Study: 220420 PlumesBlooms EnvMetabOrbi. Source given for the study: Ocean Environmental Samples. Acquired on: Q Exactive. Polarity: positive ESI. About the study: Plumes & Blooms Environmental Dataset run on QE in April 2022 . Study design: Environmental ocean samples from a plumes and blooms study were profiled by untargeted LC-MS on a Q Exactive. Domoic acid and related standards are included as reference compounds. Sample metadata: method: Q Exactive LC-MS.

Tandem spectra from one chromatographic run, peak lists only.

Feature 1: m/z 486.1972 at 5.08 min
Major (above 30% of base peak): 387.1393 405.1500 415.1803 433.1366 433.1867 451.1527 486.2002 | Moderate (5-30%): 109.0651 177.0912 341.1364 345.1319 359.1470 369.1718 373.1259 387.1883 391.1372 405.1922 423.1641

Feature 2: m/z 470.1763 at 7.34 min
Major (above 30% of base peak): 95.0492 109.0650 109.1013 112.0758 119.0857 123.0802 133.1012 193.1588 196.1335 276.2324 306.2423 324.2527 389.1969 403.1775 417.1854 421.1886 435.2048 452.1660

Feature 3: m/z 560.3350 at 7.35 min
Major (above 30% of base peak): 560.3356 | Moderate (5-30%): 81.0701 93.0700 95.0493 99.0441 105.0700 107.0856 109.0647 119.0857 121.1012 123.0804 137.0963 156.1022 177.0912 468.2881 486.2988 524.3165 542.3255

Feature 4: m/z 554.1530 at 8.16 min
Major (above 30% of base peak): 554.1533 | Moderate (5-30%): 81.0702 93.0699 95.0491 95.0857 97.0650 99.0440 107.0855 109.0644 109.1013 119.0859 123.0807 135.0805 145.1012 151.0754 161.0960 173.0958 392.2805

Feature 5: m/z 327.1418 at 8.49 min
Major (above 30% of base peak): 327.1395 | Moderate (5-30%): 81.0697 93.0694 95.0852 107.0851 109.0643 121.1004 123.0797 131.0694 133.1004 135.0806 175.0742 189.0893 231.1379 235.1311 249.1470 295.1522 309.1469

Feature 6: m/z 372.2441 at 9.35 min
Major (above 30% of base peak): 269.2670 372.2437 | Moderate (5-30%): 268.2637
